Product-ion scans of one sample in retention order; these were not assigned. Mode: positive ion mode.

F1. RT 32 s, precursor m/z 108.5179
[
78.001: 7
86.008: 6
87.005: 75
88.006: 7
88.025: 4
89.000: 2
94.021: 3
95.007: 3
96.010: 100
97.009: 13
98.012: 7
99.950: 3
100.015: 2
104.019: 2
104.029: 3
105.015: 14
106.015: 9
107.004: 3
]

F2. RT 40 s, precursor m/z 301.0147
[
81.056: 5
107.052: 7
108.063: 6
134.066: 6
138.087: 7
155.063: 7
159.084: 5
170.076: 5
177.003: 7
184.068: 8
185.079: 58
186.087: 37
187.092: 11
219.053: 5
221.059: 100
222.059: 14
223.057: 18
234.987: 7
260.960: 5
264.234: 5
278.965: 7
281.003: 6
]

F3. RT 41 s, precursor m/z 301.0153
[
81.054: 7
107.057: 8
108.068: 24
157.077: 7
159.078: 10
184.074: 20
184.100: 7
185.086: 47
186.065: 15
186.090: 60
187.092: 10
204.028: 20
207.020: 6
215.990: 8
221.060: 100
222.061: 18
223.057: 19
224.063: 6
276.050: 6
276.881: 7
288.054: 7
301.017: 15
]

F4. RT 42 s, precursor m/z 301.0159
[
90.033: 4
90.976: 5
107.061: 4
108.070: 18
134.071: 5
135.001: 7
143.062: 6
169.060: 8
171.138: 5
183.068: 7
184.071: 8
185.082: 16
186.002: 4
186.089: 34
187.091: 4
219.042: 10
221.059: 100
221.871: 4
222.070: 12
223.054: 39
256.019: 6
301.018: 6
]

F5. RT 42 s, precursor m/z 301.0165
[
86.093: 4
107.060: 4
108.069: 29
137.076: 4
146.069: 3
157.091: 6
160.086: 4
169.046: 5
169.065: 4
170.036: 6
184.073: 4
185.055: 4
185.084: 43
186.064: 3
186.095: 33
187.090: 9
193.041: 9
221.059: 100
222.062: 24
223.053: 25
245.896: 4
277.973: 4
]

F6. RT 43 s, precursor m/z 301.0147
[
107.056: 2
108.065: 6
159.080: 4
170.069: 2
178.988: 2
184.038: 2
185.080: 18
186.089: 27
187.092: 5
200.983: 2
204.031: 6
207.022: 2
216.981: 3
219.044: 3
221.060: 100
222.063: 17
223.057: 25
224.042: 2
261.001: 2
277.004: 2
299.096: 2
301.018: 6
]

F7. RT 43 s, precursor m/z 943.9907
[
246.928: 6
249.908: 4
299.872: 6
308.871: 4
332.992: 5
349.051: 5
402.885: 4
405.731: 5
444.467: 8
506.939: 4
523.987: 5
526.906: 5
535.672: 6
584.713: 8
670.907: 6
675.892: 5
679.453: 7
684.891: 6
698.432: 9
709.372: 4
940.985: 11
943.995: 100
]

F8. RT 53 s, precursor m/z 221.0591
[
84.952: 4
105.033: 3
107.071: 5
108.070: 6
127.038: 4
167.140: 4
168.021: 4
170.062: 3
181.040: 3
185.088: 12
186.062: 3
186.091: 33
187.113: 5
214.927: 5
216.972: 4
219.014: 3
219.093: 4
221.060: 100
]

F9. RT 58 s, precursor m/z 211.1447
[
84.960: 2
86.092: 6
87.099: 5
98.059: 11
105.032: 3
114.091: 13
122.083: 3
127.086: 3
131.075: 3
138.131: 5
147.979: 4
150.058: 4
164.028: 3
165.977: 3
166.124: 2
169.078: 4
182.990: 4
183.140: 7
211.146: 100
]

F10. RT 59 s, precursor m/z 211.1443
[
84.964: 4
115.093: 3
120.981: 4
130.932: 3
154.073: 11
155.070: 4
155.973: 5
168.134: 4
168.957: 5
177.116: 5
183.149: 4
190.001: 3
195.107: 3
211.146: 100
]

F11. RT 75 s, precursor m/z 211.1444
[
84.956: 6
86.098: 5
94.067: 5
114.094: 10
115.032: 6
124.122: 5
127.079: 6
130.050: 3
138.126: 5
143.994: 5
150.931: 6
153.070: 3
154.070: 5
155.068: 4
156.156: 4
177.080: 4
179.906: 8
183.146: 10
186.977: 6
193.132: 5
211.146: 100
]

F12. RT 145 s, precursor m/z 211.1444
[
83.051: 3
86.092: 2
90.905: 2
114.098: 4
133.963: 4
143.997: 2
145.998: 2
147.944: 3
154.042: 3
154.074: 10
159.017: 1
168.943: 3
183.154: 11
184.152: 3
194.121: 3
198.899: 3
203.214: 2
211.146: 100
]

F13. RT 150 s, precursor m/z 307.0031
[
81.029: 7
93.058: 10
130.009: 7
137.058: 11
151.148: 6
157.987: 10
165.137: 8
165.995: 10
166.142: 6
198.999: 8
199.012: 8
233.021: 5
247.024: 5
300.056: 4
307.006: 100
]

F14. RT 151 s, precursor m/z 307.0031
[
74.930: 52
93.058: 63
108.041: 50
113.059: 39
156.016: 28
165.147: 63
168.831: 52
171.063: 35
197.120: 63
206.048: 39
211.138: 30
212.879: 59
231.993: 100
232.961: 46
265.042: 67
285.023: 54
292.076: 41
303.121: 54
]

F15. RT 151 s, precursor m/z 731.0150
[
108.044: 7
156.012: 64
157.015: 10
213.983: 9
250.009: 7
285.021: 100
286.019: 15
287.018: 35
313.001: 11
322.971: 11
340.978: 20
358.992: 44
360.987: 11
377.000: 35
378.999: 17
446.001: 6
447.000: 10
606.981: 9
624.992: 46
625.998: 14
626.991: 37
628.986: 11
]

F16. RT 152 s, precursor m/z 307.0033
[
108.045: 8
127.075: 8
130.017: 6
137.072: 11
149.074: 9
181.062: 8
195.076: 7
201.010: 11
201.110: 6
203.991: 16
211.143: 9
213.946: 10
259.046: 10
265.262: 6
276.066: 10
287.165: 11
305.184: 6
307.006: 100
]

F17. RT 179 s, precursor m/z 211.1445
[
84.962: 4
86.097: 10
98.060: 4
114.090: 3
128.089: 2
129.048: 3
138.116: 3
153.067: 5
154.059: 3
183.145: 3
193.955: 3
193.998: 3
211.147: 100
]

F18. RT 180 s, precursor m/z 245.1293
[
98.059: 26
102.092: 41
120.083: 100
137.073: 18
143.026: 19
154.067: 49
159.963: 16
161.001: 23
166.949: 18
171.020: 29
172.110: 29
187.133: 14
191.023: 15
193.036: 22
201.148: 23
203.011: 18
205.017: 14
210.017: 35
217.122: 21
219.019: 19
235.858: 20
]

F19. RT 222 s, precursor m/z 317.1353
[
166.861: 8
181.093: 12
197.049: 9
214.952: 9
215.038: 7
220.075: 9
221.056: 6
225.225: 8
226.923: 7
229.079: 10
251.922: 11
271.094: 12
273.969: 7
276.000: 7
289.074: 11
289.106: 6
293.034: 13
294.038: 4
301.031: 5
317.138: 100
]

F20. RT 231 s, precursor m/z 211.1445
[
86.099: 6
114.071: 3
138.126: 6
149.011: 3
154.077: 17
155.157: 6
160.989: 5
168.134: 5
169.034: 5
181.042: 6
183.149: 12
195.121: 6
211.146: 100
]

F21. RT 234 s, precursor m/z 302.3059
[
74.929: 4
85.102: 3
88.075: 2
102.090: 4
106.083: 5
128.986: 3
169.088: 5
174.066: 3
180.999: 4
208.951: 6
240.904: 2
241.956: 2
247.168: 3
258.974: 3
269.270: 2
284.308: 5
302.308: 100
]

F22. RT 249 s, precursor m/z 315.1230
[
105.032: 41
128.979: 9
144.950: 9
149.061: 100
150.062: 34
186.110: 13
197.064: 12
206.014: 7
235.933: 14
258.055: 5
258.997: 12
261.972: 8
270.937: 11
287.200: 7
295.168: 7
298.068: 12
303.130: 10
]

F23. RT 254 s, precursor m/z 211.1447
[
84.961: 4
85.977: 4
86.093: 12
98.060: 10
99.068: 5
114.055: 3
114.095: 5
115.023: 6
118.990: 4
138.125: 2
154.080: 9
158.051: 5
192.152: 3
208.123: 3
211.146: 100
]

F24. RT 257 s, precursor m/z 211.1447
[
84.943: 5
86.099: 9
98.061: 12
114.090: 5
119.002: 5
124.079: 5
139.084: 7
154.073: 4
155.084: 5
168.960: 4
169.106: 4
183.135: 9
183.156: 7
189.085: 4
211.145: 100
]

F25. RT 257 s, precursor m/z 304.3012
[
74.927: 4
91.054: 17
92.062: 4
144.044: 3
180.889: 4
191.174: 2
195.025: 3
211.094: 6
212.240: 21
213.242: 4
230.865: 3
238.034: 3
239.064: 3
251.080: 3
273.993: 4
283.056: 4
302.316: 3
304.302: 100
]

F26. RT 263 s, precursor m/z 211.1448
[
85.101: 5
86.095: 12
87.103: 7
98.060: 5
115.955: 5
125.061: 5
127.085: 12
138.114: 7
143.993: 7
149.010: 4
156.151: 5
157.989: 6
183.150: 7
199.034: 5
209.130: 4
211.145: 100
]

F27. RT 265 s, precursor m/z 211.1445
[
84.961: 3
86.090: 7
87.103: 6
110.061: 5
114.095: 3
125.979: 3
125.990: 4
138.114: 3
139.132: 2
140.108: 2
140.145: 4
141.058: 2
148.902: 4
154.072: 12
164.107: 5
172.120: 5
183.138: 4
186.957: 4
203.073: 5
211.146: 100
]

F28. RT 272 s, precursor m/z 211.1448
[
86.095: 4
98.058: 5
113.070: 5
133.967: 6
151.035: 5
154.072: 10
183.149: 3
202.021: 5
211.146: 100
]

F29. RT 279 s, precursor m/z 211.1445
[
86.097: 6
98.060: 3
114.088: 6
139.142: 7
149.016: 4
154.074: 13
158.030: 4
163.016: 4
168.083: 3
183.151: 10
194.115: 4
211.146: 100
]

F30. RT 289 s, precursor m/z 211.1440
[
86.096: 17
87.098: 3
97.991: 4
98.057: 5
114.087: 3
115.110: 4
145.989: 3
147.947: 3
151.939: 3
154.078: 3
155.079: 3
162.007: 4
169.015: 3
171.090: 3
183.146: 3
184.156: 5
187.067: 4
188.984: 3
189.021: 2
191.042: 3
204.940: 3
211.145: 100
]

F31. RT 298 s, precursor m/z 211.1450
[
84.962: 7
114.056: 6
143.995: 5
145.998: 7
154.077: 5
183.153: 6
185.170: 9
211.146: 100
]

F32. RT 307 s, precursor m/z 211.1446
[
86.097: 17
98.061: 4
114.094: 4
139.134: 4
167.958: 4
177.096: 2
185.169: 3
195.119: 3
205.039: 3
211.146: 100
]

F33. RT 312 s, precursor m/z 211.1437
[
86.098: 14
98.059: 5
114.091: 9
133.014: 7
141.108: 12
153.052: 7
154.069: 10
154.992: 10
185.155: 5
211.141: 100
]

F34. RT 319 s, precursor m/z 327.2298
[
85.065: 4
149.011: 10
186.224: 4
189.015: 5
205.039: 4
210.992: 8
248.243: 6
263.071: 6
267.263: 6
273.040: 4
279.843: 5
285.276: 4
289.099: 8
305.027: 5
311.124: 4
321.094: 9
327.231: 100
]

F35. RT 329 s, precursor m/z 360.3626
[
91.053: 17
152.892: 5
227.049: 5
232.960: 4
244.121: 5
265.021: 3
267.110: 2
268.297: 14
274.882: 2
326.925: 2
358.238: 3
358.364: 2
360.365: 100
]

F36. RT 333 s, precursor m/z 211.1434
[
86.098: 14
98.062: 8
128.067: 4
130.981: 9
136.993: 5
154.066: 7
155.154: 8
164.068: 5
178.068: 10
183.143: 14
211.147: 100
]

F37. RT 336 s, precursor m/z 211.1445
[
86.098: 16
87.091: 7
98.054: 7
114.090: 8
140.140: 6
149.941: 4
163.990: 4
169.103: 7
181.135: 7
183.140: 5
183.155: 4
195.190: 4
211.146: 100
]

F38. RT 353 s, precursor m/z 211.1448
[
79.054: 3
80.949: 3
83.021: 4
86.091: 7
116.971: 3
117.996: 4
135.112: 4
138.131: 13
140.146: 4
151.084: 6
164.106: 5
183.147: 7
195.124: 6
205.041: 4
211.146: 100
]

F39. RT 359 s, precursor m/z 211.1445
[
86.096: 17
96.019: 7
98.061: 7
135.117: 7
138.124: 7
140.093: 8
187.108: 11
211.146: 100
]

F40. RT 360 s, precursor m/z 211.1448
[
86.092: 64
98.059: 100
100.076: 51
177.982: 25
180.950: 53
183.160: 75
]

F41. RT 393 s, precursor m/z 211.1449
[
82.945: 7
86.097: 14
95.072: 9
114.090: 13
167.108: 8
183.147: 24
211.145: 100
]

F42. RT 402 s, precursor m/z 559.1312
[
192.061: 3
215.139: 6
220.043: 5
223.064: 5
224.063: 5
225.042: 6
225.061: 7
227.023: 4
228.020: 5
229.024: 4
240.942: 4
288.982: 5
298.083: 4
300.067: 4
301.068: 5
356.086: 5
375.082: 5
431.090: 5
454.953: 5
538.333: 4
556.943: 4
559.134: 100
]

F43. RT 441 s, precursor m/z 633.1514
[
184.891: 3
191.080: 3
208.023: 4
209.031: 3
226.047: 4
226.077: 4
227.046: 3
228.025: 4
269.863: 3
282.035: 4
285.007: 4
287.005: 5
299.056: 6
355.071: 3
356.073: 4
371.099: 6
373.104: 3
374.091: 3
405.821: 3
443.989: 4
474.009: 4
633.149: 100
]

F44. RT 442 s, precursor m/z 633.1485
[
125.134: 6
158.993: 7
169.073: 9
184.892: 8
223.063: 6
225.048: 8
227.045: 8
267.993: 6
269.014: 8
286.987: 8
373.085: 8
384.787: 9
422.011: 7
422.301: 7
431.065: 7
432.083: 12
446.232: 9
447.120: 11
476.065: 7
521.974: 7
525.670: 7
633.143: 100
]

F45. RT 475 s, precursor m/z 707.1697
[
140.149: 6
213.011: 5
225.038: 8
242.849: 8
266.999: 14
268.980: 5
283.026: 5
284.813: 5
298.088: 8
309.042: 5
357.063: 6
371.090: 6
373.107: 8
431.092: 6
520.948: 5
538.319: 5
563.509: 17
565.504: 8
592.610: 5
622.025: 5
703.456: 5
707.169: 100
]

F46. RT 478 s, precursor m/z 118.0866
[
76.935: 11
104.938: 7
118.088: 100
]

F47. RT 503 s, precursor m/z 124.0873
[
81.059: 7
124.088: 100
]

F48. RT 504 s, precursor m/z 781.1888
[
80.948: 4
223.066: 3
225.042: 11
226.044: 4
285.010: 7
287.013: 7
299.060: 11
301.046: 4
355.063: 6
356.079: 6
357.069: 8
371.104: 15
372.109: 5
373.101: 4
375.093: 3
418.992: 3
429.092: 3
430.087: 8
431.082: 4
446.121: 7
693.970: 4
781.188: 100
]

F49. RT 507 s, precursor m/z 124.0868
[
106.069: 4
124.086: 100
]

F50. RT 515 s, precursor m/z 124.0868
[
123.091: 14
123.961: 5
124.039: 21
124.088: 100
]

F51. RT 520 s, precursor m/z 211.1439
[
86.063: 12
86.087: 9
92.059: 8
98.060: 4
114.125: 8
120.064: 8
151.070: 12
153.082: 5
183.154: 9
211.147: 100
]

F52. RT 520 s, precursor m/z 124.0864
[
106.074: 5
124.087: 100
]

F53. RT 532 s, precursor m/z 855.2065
[
91.057: 9
209.034: 7
223.065: 20
225.046: 14
226.049: 13
285.009: 20
286.019: 9
299.064: 40
303.008: 8
355.067: 10
356.068: 14
357.069: 8
362.990: 8
371.101: 44
372.105: 31
373.100: 21
429.084: 14
431.077: 8
446.130: 9
697.974: 8
809.035: 8
855.205: 100
]

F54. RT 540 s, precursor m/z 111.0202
[
84.067: 25
87.003: 16
88.003: 77
93.003: 22
97.009: 100
98.009: 92
106.017: 74
107.013: 58
108.022: 38
108.864: 31
111.019: 13
]

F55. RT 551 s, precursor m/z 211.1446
[
83.085: 15
86.097: 6
98.063: 13
114.091: 12
123.082: 10
123.114: 12
136.122: 6
165.093: 8
183.150: 12
191.145: 8
211.148: 100
]

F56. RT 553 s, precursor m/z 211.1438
[
86.096: 11
125.054: 7
127.085: 10
140.144: 11
154.076: 7
155.081: 9
183.148: 11
194.103: 8
211.147: 100
]

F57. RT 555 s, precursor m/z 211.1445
[
86.095: 17
87.098: 7
98.056: 8
123.116: 8
135.114: 5
164.071: 7
182.972: 7
211.146: 100
]

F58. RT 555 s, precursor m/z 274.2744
[
88.075: 16
89.076: 10
158.099: 7
173.098: 5
191.903: 11
212.243: 6
233.123: 6
256.267: 6
274.276: 100
]

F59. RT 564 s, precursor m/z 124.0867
[
106.071: 10
124.087: 100
]

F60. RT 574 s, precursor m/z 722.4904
[
98.103: 4
251.045: 6
281.158: 4
307.113: 11
326.241: 6
327.078: 30
383.123: 7
439.204: 13
439.275: 5
495.272: 20
551.278: 5
551.325: 10
587.543: 7
605.731: 5
607.390: 13
608.385: 7
663.449: 61
664.459: 22
683.569: 4
685.433: 100
686.438: 20
686.504: 4
]

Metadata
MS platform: maXis
Sample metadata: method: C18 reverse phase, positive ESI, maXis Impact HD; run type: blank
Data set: HMP cultures full set
